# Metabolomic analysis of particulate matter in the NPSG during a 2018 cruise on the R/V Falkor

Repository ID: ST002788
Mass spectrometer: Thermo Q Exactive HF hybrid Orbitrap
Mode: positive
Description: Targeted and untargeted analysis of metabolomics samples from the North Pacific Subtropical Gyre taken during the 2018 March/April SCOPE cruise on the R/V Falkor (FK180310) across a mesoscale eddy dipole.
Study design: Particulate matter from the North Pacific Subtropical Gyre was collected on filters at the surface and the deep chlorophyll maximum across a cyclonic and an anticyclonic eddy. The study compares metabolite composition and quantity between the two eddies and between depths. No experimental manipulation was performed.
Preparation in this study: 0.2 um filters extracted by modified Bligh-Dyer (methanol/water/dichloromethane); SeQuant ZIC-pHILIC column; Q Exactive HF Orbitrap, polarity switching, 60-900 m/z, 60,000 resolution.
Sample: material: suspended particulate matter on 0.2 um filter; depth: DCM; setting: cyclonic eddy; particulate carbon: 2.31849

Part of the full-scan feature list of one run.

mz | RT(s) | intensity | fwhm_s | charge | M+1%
247.166 | 734 | 4.1e4 | 19 | - | -
313.164 | 734 | 3.8e4 | 12 | - | -
153.033 | 735 | 8.3e4 | 203 | - | -
334.222 | 735 | 6.5e4 | 54 | - | -
93.022 | 735 | 3.8e4 | 14 | - | -
103.087 | 737 | 4.5e4 | 11 | - | -
223.096 | 738 | 5.0e4 | 12 | - | -
154.005 | 738 | 4.2e4 | 71 | - | -
226.144 | 739 | 5.4e4 | 48 | - | -
286.165 | 739 | 4.7e4 | 15 | - | -
292.139 | 739 | 4.7e4 | 34 | - | -
167.143 | 739 | 4.3e4 | 19 | - | -
140.015 | 739 | 4.1e4 | 56 | - | -
130.933 | 739 | 4.0e4 | 23 | - | -
207.138 | 739 | 3.8e4 | 22 | - | -
60.058 | 739 | 7.6e4 | 4 | - | -
209.154 | 739 | 5.4e4 | 90 | - | -
171.959 | 740 | 8.3e4 | 198 | - | -
160.012 | 740 | 4.4e4 | 29 | - | -
501.913 | 740 | 3.9e4 | 13 | - | -
273.170 | 742 | 4.1e4 | 20 | - | -
86.072 | 742 | 3.9e4 | 11 | - | -
335.189 | 743 | 3.8e4 | 13 | - | -
95.049 | 744 | 7.1e4 | 7 | - | -
62.982 | 744 | 5.2e4 | 38 | - | -
140.107 | 744 | 4.8e4 | 62 | - | -
169.046 | 744 | 4.3e4 | 28 | - | -
138.055 | 744 | 4.2e4 | 24 | - | -
60.058 | 745 | 8.7e4 | 16 | - | -
143.070 | 747 | 4.6e4 | 35 | - | -
267.976 | 747 | 4.2e4 | 25 | - | -
166.082 | 747 | 4.0e4 | 15 | - | -
240.998 | 748 | 1.3e5 | 77 | - | -
173.993 | 748 | 7.0e4 | 184 | - | -
183.138 | 748 | 5.3e4 | 41 | - | -
318.155 | 748 | 4.4e4 | 21 | - | -
202.107 | 748 | 3.9e4 | 42 | - | -
418.243 | 748 | 3.8e4 | 9 | - | -
438.998 | 748 | 3.8e4 | 9 | - | -
137.060 | 749 | 4.4e4 | 30 | - | -
158.165 | 749 | 4.0e4 | 33 | - | -
287.149 | 749 | 4.4e4 | 31 | - | -
244.191 | 749 | 4.2e4 | 39 | - | -
216.123 | 749 | 4.1e4 | 23 | - | -
243.207 | 749 | 3.8e4 | 6 | - | -
102.022 | 750 | 1.1e5 | 169 | - | -
95.049 | 750 | 7.8e4 | 5 | - | -
141.014 | 750 | 5.2e4 | 13 | - | -
254.999 | 750 | 3.8e4 | 14 | - | -
119.069 | 751 | 4.0e4 | 30 | - | -
382.130 | 752 | 6.8e4 | 16 | - | -
190.957 | 754 | 4.5e4 | 24 | - | -
106.065 | 754 | 4.0e4 | 27 | - | -
183.036 | 754 | 3.8e4 | 6 | - | -
95.049 | 755 | 6.8e4 | 8 | - | -
278.212 | 755 | 4.9e4 | 6 | - | -
239.164 | 757 | 5.6e4 | 46 | - | -
286.165 | 757 | 5.6e4 | 31 | - | -
253.180 | 757 | 4.5e4 | 29 | - | -
272.186 | 757 | 4.4e4 | 40 | - | -
227.212 | 757 | 3.9e4 | 43 | - | -
233.915 | 758 | 1.5e5 | 373 | - | -
192.062 | 758 | 1.2e5 | 175 | - | -
169.046 | 758 | 4.6e4 | 22 | - | -
418.243 | 758 | 4.3e4 | 16 | - | -
297.170 | 758 | 4.1e4 | 38 | - | -
153.102 | 758 | 4.0e4 | 31 | - | -
98.069 | 759 | 4.6e4 | 26 | - | -
304.212 | 759 | 4.3e4 | 23 | - | -
261.133 | 759 | 3.9e4 | 14 | - | -
183.078 | 759 | 3.9e4 | 39 | - | -
313.143 | 760 | 5.3e4 | 111 | - | -
85.077 | 760 | 5.6e4 | 56 | - | -
141.014 | 760 | 4.0e4 | 19 | - | -
191.107 | 762 | 4.2e4 | 18 | - | -
142.123 | 763 | 3.8e4 | 29 | - | -
94.547 | 764 | 2.4e5 | 45 | - | -
168.044 | 764 | 1.5e5 | 132 | - | -
184.181 | 764 | 6.3e4 | 143 | - | -
95.049 | 764 | 6.0e4 | 5 | - | -
212.212 | 764 | 5.6e4 | 67 | - | -
167.143 | 764 | 4.3e4 | 17 | - | -
118.035 | 767 | 9.1e4 | 161 | - | -
112.051 | 767 | 4.6e4 | 26 | - | -
160.097 | 767 | 4.2e4 | 14 | - | -
246.021 | 767 | 4.0e4 | 4 | - | -
408.259 | 767 | 3.8e4 | 13 | - | -
115.557 | 768 | 5.3e4 | 20 | - | -
95.049 | 769 | 6.8e4 | 10 | - | -
352.980 | 769 | 4.0e4 | 16 | - | -
112.084 | 771 | 5.3e4 | 40 | - | -
94.546 | 772 | 3.1e5 | 12 | - | -
140.997 | 774 | 4.7e4 | 38 | - | -
87.056 | 774 | 4.2e4 | 20 | - | -
143.070 | 774 | 4.1e4 | 12 | - | -
292.139 | 775 | 4.4e4 | 27 | - | -
182.024 | 776 | 1.4e5 | 84 | - | -
113.096 | 776 | 4.8e4 | 17 | - | -
125.020 | 776 | 4.5e4 | 49 | - | -
282.970 | 777 | 8.0e4 | 5 | - | -
224.037 | 777 | 5.0e4 | 43 | - | -
278.212 | 777 | 4.0e4 | 11 | - | -
184.057 | 778 | 5.5e4 | 82 | - | -
348.967 | 779 | 1.9e5 | 6 | - | -
304.977 | 779 | 5.0e4 | 6 | - | -
179.143 | 779 | 4.3e4 | 28 | - | -
285.170 | 780 | 8.1e4 | 113 | - | -
385.935 | 780 | 7.8e4 | 10 | - | -
327.993 | 780 | 6.6e4 | 5 | - | -
350.964 | 780 | 5.7e4 | 4 | - | -
240.957 | 780 | 5.3e4 | 4 | - | -
93.022 | 780 | 4.9e4 | 44 | - | -
251.164 | 780 | 4.6e4 | 11 | - | -
327.180 | 780 | 4.3e4 | 7 | - | -
225.148 | 780 | 4.1e4 | 15 | - | -
192.138 | 780 | 4.0e4 | 10 | - | -
369.050 | 781 | 9.5e4 | 23 | - | -
229.107 | 781 | 6.1e4 | 120 | - | -
137.060 | 781 | 3.9e4 | 4 | - | -
273.133 | 782 | 5.0e4 | 13 | - | -
340.945 | 782 | 4.6e4 | 6 | - | -
161.970 | 782 | 2.1e5 | 56 | - | -
163.112 | 782 | 6.3e4 | 218 | - | -
264.013 | 782 | 5.8e4 | 16 | - | -
177.054 | 782 | 5.5e4 | 6 | - | -
205.001 | 783 | 7.6e4 | 49 | - | -
297.170 | 783 | 4.7e4 | 6 | - | -
89.071 | 784 | 2.1e5 | 4 | - | -
815.856 | 784 | 2.1e5 | 13 | - | -
125.071 | 784 | 2.1e5 | 394 | - | -
127.087 | 784 | 1.8e5 | 11 | - | -
266.006 | 784 | 1.7e5 | 14 | - | -
140.082 | 784 | 1.7e5 | 6 | - | -
60.058 | 784 | 1.1e5 | 23 | - | -
166.098 | 784 | 7.8e4 | 71 | - | -
84.056 | 784 | 7.7e4 | 16 | - | -
294.938 | 785 | 2.0e5 | 38 | - | -
235.913 | 785 | 1.4e5 | 471 | - | -
335.964 | 785 | 1.0e5 | 27 | - | -
611.860 | 785 | 8.0e4 | 27 | - | -
161.096 | 785 | 7.2e4 | 16 | - | -
219.978 | 785 | 6.0e4 | 5 | - | -
244.191 | 785 | 4.7e4 | 32 | - | -
295.190 | 785 | 4.7e4 | 9 | - | -
226.107 | 785 | 4.4e4 | 19 | - | -
111.039 | 786 | 2.6e5 | 35 | - | -
310.952 | 786 | 1.5e5 | 28 | - | -
253.143 | 786 | 1.0e5 | 203 | - | -
167.070 | 786 | 6.7e4 | 12 | - | -
512.897 | 786 | 6.5e4 | 32 | - | -
463.925 | 786 | 6.2e4 | 16 | - | -
251.164 | 786 | 5.1e4 | 7 | - | -
236.985 | 787 | 2.7e5 | 48 | - | -
339.345 | 787 | 1.7e5 | 70 | - | -
336.001 | 787 | 1.6e5 | 31 | - | -
479.008 | 787 | 1.6e5 | 23 | - | -
394.954 | 787 | 1.4e5 | 31 | - | -
535.895 | 787 | 9.8e4 | 27 | - | -
579.871 | 787 | 7.3e4 | 27 | - | -
381.971 | 787 | 6.1e4 | 16 | - | -
290.269 | 787 | 4.7e4 | 83 | - | -
575.977 | 788 | 3.5e5 | 19 | - | -
252.965 | 788 | 2.3e5 | 34 | - | -
422.898 | 788 | 2.2e5 | 46 | - | -
249.020 | 788 | 2.0e5 | 26 | - | -
584.913 | 788 | 1.8e5 | 27 | - | -
370.939 | 788 | 1.8e5 | 28 | - | -
250.026 | 788 | 1.7e5 | 19 | - | -
368.905 | 788 | 1.7e5 | 37 | - | -
598.893 | 788 | 1.7e5 | 25 | - | -
510.846 | 788 | 1.7e5 | 38 | - | -
369.955 | 788 | 1.4e5 | 24 | - | -
345.989 | 788 | 1.3e5 | 24 | - | -
130.159 | 788 | 1.2e5 | 19 | - | -
702.858 | 788 | 1.1e5 | 27 | - | -
625.840 | 788 | 1.1e5 | 32 | - | -
409.969 | 788 | 9.4e4 | 36 | - | -
711.990 | 788 | 9.1e4 | 18 | - | -
683.830 | 788 | 8.9e4 | 29 | - | -
409.932 | 788 | 8.5e4 | 27 | - | -
577.973 | 788 | 7.7e4 | 19 | - | -
179.981 | 788 | 7.5e4 | 51 | - | -
462.979 | 788 | 6.7e4 | 12 | - | -
512.879 | 788 | 6.3e4 | 17 | - | -
875.444 | 788 | 5.6e4 | 7 | - | -
299.149 | 788 | 5.3e4 | 7 | - | -
278.012 | 789 | 8.2e4 | 36 | - | -
690.971 | 789 | 7.6e4 | 16 | - | -
281.920 | 790 | 2.9e5 | 6 | - | -
827.946 | 790 | 2.1e5 | 4 | - | -
701.861 | 790 | 6.5e4 | 21 | - | -
95.546 | 790 | 6.2e4 | 13 | - | -
713.888 | 791 | 1.6e5 | 21 | - | -
650.501 | 791 | 1.4e5 | 15 | 1 | 52
880.488 | 791 | 1.3e5 | 13 | 1 | 81
678.887 | 791 | 1.0e5 | 25 | - | -
368.958 | 791 | 9.1e4 | 26 | - | -
320.988 | 791 | 7.8e4 | 8 | - | -
247.025 | 791 | 7.5e4 | 54 | - | -
685.827 | 791 | 7.4e4 | 11 | - | -
584.814 | 791 | 7.0e4 | 22 | - | -
279.961 | 791 | 6.4e4 | 24 | - | -
498.863 | 791 | 6.2e4 | 29 | - | -
828.881 | 791 | 6.0e4 | 16 | - | -
254.962 | 791 | 5.8e4 | 14 | - | -
594.002 | 792 | 3.0e5 | 17 | - | -
765.495 | 792 | 2.7e5 | 7 | 1 | 58
511.895 | 792 | 2.2e5 | 39 | - | -
296.972 | 792 | 2.1e5 | 31 | - | -
699.907 | 792 | 2.1e5 | 25 | - | -
232.991 | 792 | 2.0e5 | 23 | - | -
135.032 | 792 | 1.5e5 | 25 | - | -
826.885 | 792 | 1.5e5 | 24 | - | -
609.863 | 792 | 1.4e5 | 31 | 1 | 37
814.902 | 792 | 1.2e5 | 25 | - | -
535.506 | 792 | 7.5e4 | 6 | - | -
874.445 | 792 | 5.2e4 | 7 | - | -
460.983 | 793 | 2.8e5 | 20 | - | -
75.100 | 793 | 2.2e5 | 12 | - | -
395.950 | 793 | 1.7e5 | 27 | - | -
364.013 | 793 | 1.6e5 | 19 | - | -
261.005 | 793 | 1.3e5 | 54 | - | -
585.862 | 793 | 9.1e4 | 5 | - | -
596.996 | 793 | 7.9e4 | 20 | - | -
103.051 | 793 | 2.2e5 | 33 | - | -
261.997 | 793 | 1.1e5 | 51 | - | -
464.877 | 793 | 1.1e5 | 27 | - | -
513.893 | 793 | 9.2e4 | 35 | - | -
141.139 | 793 | 7.8e4 | 98 | - | -
374.932 | 793 | 6.9e4 | 24 | - | -
563.893 | 793 | 6.4e4 | 11 | - | -
311.185 | 793 | 5.2e4 | 278 | - | -
627.837 | 793 | 4.2e4 | 7 | - | -
73.532 | 794 | 1.7e5 | 61 | - | -
461.928 | 794 | 1.4e5 | 40 | - | -
134.027 | 794 | 1.3e5 | 27 | - | -
826.984 | 794 | 4.6e4 | 4 | - | -
332.207 | 794 | 4.4e4 | 5 | - | -
551.873 | 795 | 1.1e5 | 29 | - | -
264.031 | 795 | 7.7e4 | 52 | - | -
251.916 | 795 | 6.7e4 | 24 | - | -
512.843 | 795 | 6.5e4 | 26 | - | -
816.949 | 795 | 6.3e4 | 10 | - | -
134.025 | 796 | 1.2e5 | 28 | - | -
497.866 | 796 | 8.2e4 | 37 | - | -
585.876 | 797 | 2.5e5 | 5 | - | -
122.547 | 797 | 2.0e5 | 70 | - | -
583.916 | 797 | 1.5e5 | 25 | - | -
220.024 | 797 | 9.7e4 | 45 | - | -
568.836 | 797 | 7.0e4 | 27 | - | -
472.878 | 798 | 2.9e5 | 6 | - | -
281.920 | 798 | 2.4e5 | 5 | - | -
398.910 | 798 | 1.7e5 | 4 | - | -
397.914 | 798 | 1.5e5 | 6 | - | -
246.028 | 798 | 1.4e5 | 54 | - | -
70.066 | 798 | 1.2e5 | 276 | - | -
699.807 | 798 | 8.6e4 | 27 | - | -
626.889 | 798 | 8.1e4 | 29 | - | -
154.123 | 798 | 5.6e4 | 15 | - | -
263.994 | 798 | 5.5e4 | 22 | - | -
283.283 | 798 | 5.2e4 | 37 | - | -
95.049 | 799 | 6.5e4 | 12 | - | -
227.294 | 799 | 5.1e4 | 26 | - | -
477.906 | 800 | 1.2e5 | 45 | - | -
369.943 | 800 | 9.8e4 | 28 | - | -
436.879 | 800 | 9.4e4 | 45 | - | -
817.852 | 800 | 8.7e4 | 24 | - | -
280.958 | 800 | 6.7e4 | 29 | - | -
716.836 | 800 | 6.6e4 | 22 | - | -
183.034 | 800 | 4.6e4 | 6 | - | -
381.971 | 800 | 4.5e4 | 4 | - | -
267.159 | 801 | 9.2e4 | 116 | - | -
177.054 | 801 | 5.1e4 | 14 | - | -
222.008 | 803 | 2.1e5 | 53 | - | -
223.005 | 804 | 2.9e5 | 55 | - | -
172.133 | 804 | 6.5e4 | 15 | - | -
183.138 | 804 | 5.3e4 | 8 | - | -
198.149 | 804 | 4.7e4 | 14 | - | -
241.003 | 805 | 1.1e5 | 49 | - | -
169.050 | 805 | 5.9e4 | 8 | - | -
192.102 | 805 | 5.6e4 | 103 | - | -
196.097 | 805 | 5.6e4 | 171 | - | -
97.040 | 806 | 5.8e4 | 6 | - | -
340.944 | 806 | 5.4e4 | 18 | - | -
207.073 | 806 | 4.5e4 | 7 | - | -
316.212 | 807 | 7.3e4 | 48 | - | -
404.987 | 807 | 7.0e4 | 31 | - | -
198.040 | 807 | 7.0e4 | 65 | - | -
135.117 | 807 | 6.8e4 | 188 | - | -
174.113 | 807 | 4.4e4 | 6 | - | -
212.212 | 808 | 8.4e4 | 48 | - | -
177.127 | 808 | 6.8e4 | 239 | - | -
391.284 | 808 | 6.4e4 | 81 | - | -
95.049 | 808 | 6.1e4 | 5 | - | -
299.149 | 808 | 4.9e4 | 9 | - | -
279.961 | 810 | 5.8e4 | 11 | - | -
165.114 | 810 | 4.6e4 | 18 | - | -
179.010 | 811 | 3.5e5 | 4 | - | -
240.957 | 811 | 2.5e5 | 4 | - | -
585.876 | 811 | 2.3e5 | 5 | - | -
398.910 | 811 | 2.1e5 | 6 | - | -
338.924 | 811 | 1.9e5 | 3 | - | -
299.930 | 811 | 1.7e5 | 6 | - | -
297.897 | 811 | 1.7e5 | 6 | - | -
412.891 | 811 | 1.2e5 | 3 | - | -
195.102 | 811 | 1.0e5 | 378 | - | -
110.060 | 811 | 1.0e5 | 256 | - | -
122.071 | 811 | 7.2e4 | 14 | - | -
161.096 | 811 | 6.5e4 | 122 | - | -
239.164 | 811 | 6.3e4 | 182 | - | -
113.071 | 811 | 6.2e4 | 12 | - | -
131.082 | 811 | 6.0e4 | 123 | - | -
147.117 | 811 | 6.0e4 | 166 | - | -
94.546 | 812 | 3.1e5 | 16 | - | -
85.077 | 812 | 7.9e4 | 13 | - | -
101.108 | 812 | 5.3e4 | 108 | - | -
102.128 | 813 | 2.2e5 | 109 | - | -
177.948 | 813 | 8.1e4 | 59 | - | -
251.128 | 813 | 5.2e4 | 117 | - | -
139.112 | 814 | 1.6e5 | 516 | - | -
251.164 | 814 | 5.2e4 | 19 | - | -
220.970 | 815 | 6.4e4 | 57 | - | -
313.164 | 815 | 5.4e4 | 17 | - | -
363.960 | 815 | 1.7e5 | 58 | 1 | 37
241.155 | 815 | 6.1e4 | 160 | - | -
151.148 | 815 | 4.6e4 | 8 | - | -
384.934 | 816 | 2.9e5 | 57 | 1 | 35
282.279 | 816 | 2.8e5 | 101 | - | -
197.117 | 816 | 1.5e5 | 532 | - | -
183.034 | 816 | 6.9e4 | 13 | - | -
400.912 | 816 | 6.8e4 | 43 | - | -
245.138 | 816 | 5.6e4 | 188 | - | -
340.945 | 816 | 5.5e4 | 19 | - | -
198.149 | 816 | 5.5e4 | 30 | - | -
325.201 | 816 | 4.9e4 | 25 | - | -
263.994 | 816 | 4.4e4 | 6 | - | -
115.123 | 817 | 1.6e5 | 114 | - | -
143.154 | 817 | 9.9e4 | 117 | - | -
94.546 | 818 | 2.8e5 | 33 | - | -
95.049 | 818 | 7.0e4 | 15 | - | -
379.938 | 819 | 1.1e5 | 40 | - | -
96.081 | 819 | 1.0e5 | 331 | - | -
243.978 | 819 | 4.7e4 | 9 | - | -
207.138 | 819 | 4.6e4 | 5 | - | -
287.149 | 819 | 4.4e4 | 8 | - | -
167.154 | 820 | 1.2e5 | 226 | - | -
181.086 | 820 | 1.1e5 | 368 | - | -
286.001 | 820 | 1.0e5 | 55 | - | -
283.283 | 820 | 7.1e4 | 29 | - | -
177.091 | 820 | 6.0e4 | 31 | - | -
404.987 | 820 | 5.0e4 | 17 | - | -
223.023 | 820 | 4.0e4 | 9 | - | -
192.138 | 820 | 4.0e4 | 6 | - | -
241.143 | 821 | 1.5e5 | 397 | - | -
151.112 | 821 | 1.2e5 | 477 | - | -
243.123 | 821 | 1.2e5 | 383 | - | -
225.112 | 821 | 1.2e5 | 162 | - | -
213.149 | 821 | 9.8e4 | 198 | - | -
299.930 | 821 | 8.5e4 | 7 | - | -
237.149 | 821 | 8.3e4 | 231 | - | -
304.978 | 821 | 8.2e4 | 35 | - | -
332.207 | 821 | 7.3e4 | 160 | - | -
184.181 | 821 | 7.2e4 | 67 | - | -
349.969 | 821 | 6.7e4 | 29 | - | -
228.131 | 821 | 5.5e4 | 61 | - | -
151.148 | 821 | 5.5e4 | 280 | - | -
185.154 | 821 | 5.4e4 | 11 | - | -
226.107 | 821 | 5.3e4 | 13 | - | -
272.185 | 821 | 4.3e4 | 16 | - | -
206.991 | 821 | 4.3e4 | 8 | - | -
126.091 | 821 | 4.0e4 | 10 | - | -
72.081 | 822 | 3.0e5 | 120 | - | -
149.023 | 822 | 1.9e5 | 645 | - | -
213.112 | 822 | 1.2e5 | 442 | - | -
211.097 | 822 | 8.0e4 | 112 | - | -
365.958 | 822 | 6.5e4 | 51 | - | -
241.107 | 822 | 6.5e4 | 150 | - | -
172.097 | 822 | 5.7e4 | 148 | - | -
108.081 | 822 | 5.5e4 | 277 | - | -
315.180 | 822 | 5.3e4 | 30 | - | -
184.057 | 822 | 5.0e4 | 9 | - | -
223.096 | 822 | 4.6e4 | 6 | - | -
278.211 | 822 | 4.1e4 | 9 | - | -
276.196 | 823 | 2.0e5 | 563 | - | -
209.117 | 823 | 1.1e5 | 370 | - | -
283.154 | 823 | 9.8e4 | 74 | - | -
251.985 | 823 | 9.7e4 | 60 | - | -
244.975 | 823 | 5.9e4 | 28 | - | -
297.170 | 823 | 5.2e4 | 28 | - | -
109.065 | 824 | 3.2e5 | 604 | - | -
121.101 | 824 | 2.9e5 | 562 | - | -
226.976 | 824 | 1.6e5 | 7 | - | -
100.113 | 824 | 1.5e5 | 547 | - | -
125.082 | 824 | 1.2e5 | 274 | - | -
167.071 | 824 | 7.9e4 | 43 | - | -
324.943 | 824 | 7.5e4 | 7 | - | -
199.133 | 824 | 6.2e4 | 208 | - | -
187.144 | 824 | 5.5e4 | 212 | - | -
214.144 | 824 | 5.2e4 | 56 | - | -
299.149 | 824 | 5.0e4 | 12 | - | -
